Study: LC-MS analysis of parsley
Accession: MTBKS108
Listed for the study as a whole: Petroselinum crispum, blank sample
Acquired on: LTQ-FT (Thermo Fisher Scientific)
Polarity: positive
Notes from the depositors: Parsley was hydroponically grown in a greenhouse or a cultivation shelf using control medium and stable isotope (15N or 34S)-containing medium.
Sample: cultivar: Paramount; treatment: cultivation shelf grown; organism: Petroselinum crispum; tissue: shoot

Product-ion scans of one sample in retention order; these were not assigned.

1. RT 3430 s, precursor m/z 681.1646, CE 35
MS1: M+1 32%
high [over 40%]: 301.124, 549.158
mid [10 to 40%]: 302.130, 551.314
low [up to 10%]: 286.103, 463.201, 464.091, 533.240, 662.290

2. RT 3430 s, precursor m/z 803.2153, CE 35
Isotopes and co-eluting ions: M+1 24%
high [over 40%]: 301.062, 302.202, 517.132
mid [10 to 40%]: 287.101, 303.119, 337.130, 355.171, 487.322, 640.637, 773.203, 784.954, 785.575
low [up to 10%]: 271.146, 272.258, 288.147, 417.506, 519.273, 566.110, 576.682, 623.587, 629.324, 655.308, 671.075, 674.813, 717.109, 748.396, 759.250, 770.353, 784.207

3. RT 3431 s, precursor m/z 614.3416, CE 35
high [over 40%]: 431.977, 449.080, 450.108, 569.423, 570.460, 595.346, 596.288
mid [10 to 40%]: 289.126, 345.091, 346.114, 363.088, 365.441, 387.971, 430.966, 434.113, 509.886, 527.507, 528.235, 553.768, 554.411, 571.984, 573.295, 597.422
low [up to 10%]: 267.204, 407.216, 416.861, 465.812, 471.142, 486.914, 494.059, 523.361, 552.302, 559.761, 577.726, 586.351, 594.399

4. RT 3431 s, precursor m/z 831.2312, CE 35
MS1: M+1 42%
high [over 40%]: 271.143, 519.105
low [up to 10%]: 301.163, 312.943, 432.960, 475.412, 501.222, 583.217, 745.302, 812.397, 813.300

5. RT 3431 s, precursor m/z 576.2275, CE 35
high [over 40%]: 395.072, 465.005
mid [10 to 40%]: 345.202, 428.988, 447.240, 558.454
low [up to 10%]: 309.234, 359.100, 557.372

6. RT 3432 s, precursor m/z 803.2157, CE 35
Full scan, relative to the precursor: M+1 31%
high [over 40%]: 301.118, 302.161, 517.168
mid [10 to 40%]: 271.145, 286.214, 287.133, 303.157, 307.234, 325.191, 337.241, 355.074, 487.333, 758.525, 773.060, 784.281, 785.551
low [up to 10%]: 342.884, 363.190, 395.109, 469.503, 478.169, 481.280, 486.514, 507.334, 620.891, 623.243, 627.153, 640.328, 641.375, 652.286, 693.336, 759.270, 771.182, 780.020, 782.811

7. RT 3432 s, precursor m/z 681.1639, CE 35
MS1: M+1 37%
high [over 40%]: 301.127, 549.167
mid [10 to 40%]: 286.128, 302.130, 551.290
low [up to 10%]: 463.146, 533.416, 595.174, 662.351

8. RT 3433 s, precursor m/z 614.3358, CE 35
high [over 40%]: 432.064, 449.096, 450.038, 569.420, 570.415, 595.605, 596.362
mid [10 to 40%]: 345.395, 346.099, 363.004, 364.696, 417.144, 430.702, 434.114, 527.208, 528.080, 552.763, 597.387
low [up to 10%]: 275.703, 289.150, 331.100, 363.873, 369.310, 386.980, 399.400, 453.523, 479.673, 480.377, 488.393, 490.209, 509.441, 536.308, 551.472, 579.218, 583.753, 599.378

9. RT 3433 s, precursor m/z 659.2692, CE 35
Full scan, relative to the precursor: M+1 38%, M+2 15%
high [over 40%]: 627.332, 641.361
mid [10 to 40%]: 583.429
low [up to 10%]: 303.134, 313.171, 609.395, 615.446

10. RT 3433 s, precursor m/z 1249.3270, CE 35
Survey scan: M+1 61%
high [over 40%]: 910.247, 923.469, 1200.864, 1216.682, 1231.227
mid [10 to 40%]: 408.930, 757.575, 789.462, 1066.492, 1086.319, 1154.628, 1229.763, 1237.633
low [up to 10%]: 1016.120, 1023.352

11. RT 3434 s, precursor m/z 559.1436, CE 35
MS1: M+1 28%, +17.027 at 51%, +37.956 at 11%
high [over 40%]: 540.393, 541.279
mid [10 to 40%]: 229.269, 263.240, 337.138, 379.340, 396.821, 424.881, 439.046, 455.408, 459.482, 486.578, 494.993, 498.414, 499.330, 512.843, 515.399, 516.418, 523.216, 527.203, 541.978
low [up to 10%]: 271.146, 289.062, 333.091, 377.214, 405.293, 413.342, 420.902, 423.174, 465.334, 493.729, 505.241, 514.565, 529.438, 530.213, 551.543

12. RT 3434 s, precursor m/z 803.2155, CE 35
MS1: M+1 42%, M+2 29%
high [over 40%]: 301.014, 302.150, 517.180
mid [10 to 40%]: 271.047, 286.135, 286.981, 305.094, 324.981, 327.272, 337.116, 349.309, 355.042, 487.118, 498.940, 574.659, 613.648, 626.152, 627.444, 758.467, 784.231, 785.462
low [up to 10%]: 265.179, 295.266, 303.255, 307.322, 451.347, 468.735, 519.201, 520.395, 622.824, 671.360, 685.291, 733.894, 766.493, 771.833, 773.042

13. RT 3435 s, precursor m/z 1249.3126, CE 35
high [over 40%]: 690.542, 1084.613
mid [10 to 40%]: 349.424, 440.310, 726.502, 754.345, 891.560, 1068.385, 1085.646, 1086.484, 1128.847, 1216.378, 1230.532
low [up to 10%]: 685.225, 1213.230

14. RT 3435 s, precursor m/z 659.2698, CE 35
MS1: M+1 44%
high [over 40%]: 627.263, 641.401
low [up to 10%]: 494.072, 506.113, 583.295, 609.175, 615.162, 640.432

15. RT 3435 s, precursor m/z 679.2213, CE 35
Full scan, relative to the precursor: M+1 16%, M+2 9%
high [over 40%]: 301.215
mid [10 to 40%]: 463.121
low [up to 10%]: 286.158, 646.348, 647.473, 660.310, 661.308

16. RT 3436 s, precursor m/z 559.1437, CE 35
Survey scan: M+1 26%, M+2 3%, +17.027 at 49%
high [over 40%]: 540.316, 541.204
mid [10 to 40%]: 271.195, 310.067, 341.046, 357.331, 379.246, 394.240, 395.053, 466.163, 471.415, 493.178, 496.824, 498.366, 499.581, 512.411, 515.248, 521.631, 523.260, 530.342, 531.480, 549.141
low [up to 10%]: 244.187, 308.199, 345.412, 392.107, 397.199, 410.464, 421.768, 441.344, 481.319, 494.883, 502.188, 522.505, 527.945, 550.238

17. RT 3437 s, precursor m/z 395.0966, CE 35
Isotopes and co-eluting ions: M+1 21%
high [over 40%]: 146.941
mid [10 to 40%]: 291.148, 377.281
low [up to 10%]: 119.043, 165.073

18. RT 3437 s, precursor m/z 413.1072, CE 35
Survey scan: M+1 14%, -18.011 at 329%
high [over 40%]: 395.135
mid [10 to 40%]: 394.448
low [up to 10%]: 377.264

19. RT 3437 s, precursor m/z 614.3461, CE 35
high [over 40%]: 569.463, 570.420, 595.298, 596.125
mid [10 to 40%]: 345.195, 345.975, 348.705, 366.317, 431.308, 432.023, 449.131, 450.088, 527.262, 528.214, 583.638, 597.270
low [up to 10%]: 316.003, 354.222, 365.451, 397.773, 405.404, 407.432, 412.741, 434.258, 440.429, 447.523, 455.271, 479.428, 484.322, 508.612, 509.789, 534.404, 539.310, 542.981, 552.122, 578.014

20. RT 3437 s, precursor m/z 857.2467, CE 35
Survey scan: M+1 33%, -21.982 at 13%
high [over 40%]: 271.035, 519.192, 839.107
mid [10 to 40%]: 591.295, 821.184
low [up to 10%]: 321.157, 367.270, 433.062, 501.204, 573.217, 608.520, 609.380, 633.255, 771.425, 803.205, 813.362

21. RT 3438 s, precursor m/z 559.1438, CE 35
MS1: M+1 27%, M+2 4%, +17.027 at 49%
high [over 40%]: 540.258, 541.209
mid [10 to 40%]: 283.011, 397.374, 473.336, 497.426, 514.296, 515.202, 523.389, 527.631, 528.981
low [up to 10%]: 161.072, 175.172, 232.977, 242.019, 243.044, 281.954, 334.358, 350.201, 354.958, 369.370, 377.298, 379.427, 386.132, 391.447, 395.205, 421.068, 425.169, 429.728, 437.373, 438.392, 449.781, 499.329, 515.817, 531.526, 535.922

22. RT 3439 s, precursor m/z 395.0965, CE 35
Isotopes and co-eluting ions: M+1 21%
high [over 40%]: 146.912
mid [10 to 40%]: 291.206, 377.112
low [up to 10%]: 119.029, 164.979, 231.106

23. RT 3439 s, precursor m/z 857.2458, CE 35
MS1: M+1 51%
high [over 40%]: 271.101, 519.139, 839.127
mid [10 to 40%]: 573.226, 591.260, 813.235, 821.221
low [up to 10%]: 313.054, 321.260, 501.171, 609.486, 771.308, 803.310

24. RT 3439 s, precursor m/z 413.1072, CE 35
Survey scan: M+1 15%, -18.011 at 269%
high [over 40%]: 395.041

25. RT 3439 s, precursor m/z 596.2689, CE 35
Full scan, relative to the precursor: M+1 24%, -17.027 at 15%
high [over 40%]: 223.103
mid [10 to 40%]: 301.102
low [up to 10%]: 178.128, 193.000, 302.233, 320.953, 381.258, 578.427

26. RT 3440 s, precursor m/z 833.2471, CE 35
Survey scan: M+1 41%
high [over 40%]: 271.066, 519.148
low [up to 10%]: 433.096, 585.186

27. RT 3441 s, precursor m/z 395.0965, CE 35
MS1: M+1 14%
high [over 40%]: 146.925
mid [10 to 40%]: 291.098, 377.084

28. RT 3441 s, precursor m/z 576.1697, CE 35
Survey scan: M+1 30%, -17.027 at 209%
high [over 40%]: 395.154
mid [10 to 40%]: 447.198, 465.175, 557.266, 558.047
low [up to 10%]: 165.158, 255.103, 345.353, 394.223, 420.802, 429.314, 540.782, 558.648, 567.584

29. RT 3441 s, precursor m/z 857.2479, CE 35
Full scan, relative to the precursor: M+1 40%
high [over 40%]: 271.067, 519.178, 839.256
mid [10 to 40%]: 591.396, 821.214
low [up to 10%]: 321.135, 501.270, 555.163, 573.367, 609.352, 803.240, 813.353

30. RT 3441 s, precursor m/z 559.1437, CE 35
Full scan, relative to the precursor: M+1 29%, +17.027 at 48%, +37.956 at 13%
high [over 40%]: 541.456, 542.354
mid [10 to 40%]: 382.340, 395.034, 398.208, 406.275, 456.314, 474.729, 493.506, 502.256, 515.259, 516.473, 517.652, 519.150, 524.432, 528.299, 530.016, 531.685, 550.660
low [up to 10%]: 243.080, 245.286, 261.037, 328.319, 331.165, 339.398, 416.276, 423.458, 425.443, 457.215, 461.418, 485.370, 487.775, 494.303, 500.153, 514.362, 551.424

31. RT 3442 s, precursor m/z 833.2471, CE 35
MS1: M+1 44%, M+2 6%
high [over 40%]: 271.179, 519.130
mid [10 to 40%]: 585.407
low [up to 10%]: 433.067

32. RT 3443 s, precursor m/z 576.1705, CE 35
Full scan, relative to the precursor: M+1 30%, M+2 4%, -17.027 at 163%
high [over 40%]: 395.072
mid [10 to 40%]: 447.325, 465.209, 557.543, 558.598
low [up to 10%]: 540.648

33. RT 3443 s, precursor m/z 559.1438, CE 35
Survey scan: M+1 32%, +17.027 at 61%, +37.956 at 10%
high [over 40%]: 541.268, 542.214
mid [10 to 40%]: 293.092, 422.736, 438.233, 514.382, 516.288, 524.015, 525.008, 532.095, 543.047, 544.043, 549.735
low [up to 10%]: 181.107, 251.081, 271.093, 271.977, 352.114, 391.250, 394.081, 395.255, 397.242, 402.884, 428.225, 429.325, 431.448, 436.766, 477.395, 486.192, 507.255, 515.482, 520.248, 528.174, 529.647, 536.739, 546.424

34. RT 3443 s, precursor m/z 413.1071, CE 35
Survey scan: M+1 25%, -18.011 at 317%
high [over 40%]: 395.018
low [up to 10%]: 147.036

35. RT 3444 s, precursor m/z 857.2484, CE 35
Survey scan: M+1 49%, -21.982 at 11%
high [over 40%]: 271.067, 519.181, 839.224
mid [10 to 40%]: 272.073, 520.157, 591.311, 840.231
low [up to 10%]: 313.131, 367.139, 569.268, 573.334, 592.327, 609.148, 803.198, 813.257, 821.301, 822.301

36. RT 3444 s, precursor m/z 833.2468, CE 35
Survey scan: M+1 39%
high [over 40%]: 271.106, 519.160
mid [10 to 40%]: 585.347
low [up to 10%]: 433.047

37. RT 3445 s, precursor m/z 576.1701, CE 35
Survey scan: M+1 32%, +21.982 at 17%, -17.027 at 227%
high [over 40%]: 395.275
mid [10 to 40%]: 447.225, 557.255, 558.400
low [up to 10%]: 359.148, 406.943, 429.107, 440.940, 465.054, 500.421, 531.444, 532.647, 534.651, 564.991, 567.194

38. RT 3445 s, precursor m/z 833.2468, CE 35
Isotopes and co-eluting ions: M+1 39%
high [over 40%]: 271.042, 519.140
mid [10 to 40%]: 520.184
low [up to 10%]: 272.078, 433.165, 585.306, 586.443

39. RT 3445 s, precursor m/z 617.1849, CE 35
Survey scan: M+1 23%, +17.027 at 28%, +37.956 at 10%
high [over 40%]: 598.362, 599.419
mid [10 to 40%]: 441.208, 573.432
low [up to 10%]: 283.175, 393.193, 409.134, 412.710, 448.213, 452.321, 453.029, 458.442, 469.288, 483.272, 530.952, 539.805, 543.314, 553.235, 556.375, 572.574, 580.206, 581.225, 582.544, 585.581, 588.221, 589.504

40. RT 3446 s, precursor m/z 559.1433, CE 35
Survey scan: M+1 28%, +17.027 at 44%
high [over 40%]: 541.525, 542.446
mid [10 to 40%]: 363.168, 514.311, 515.432, 519.059, 524.558, 528.140, 531.404, 543.370
low [up to 10%]: 167.138, 271.149, 274.274, 276.972, 309.377, 321.222, 347.034, 367.305, 368.427, 385.124, 386.358, 406.387, 417.379, 423.277, 433.478, 436.476, 439.294, 456.535, 520.975, 522.762, 523.631, 527.528, 532.206, 544.489, 548.981, 550.673
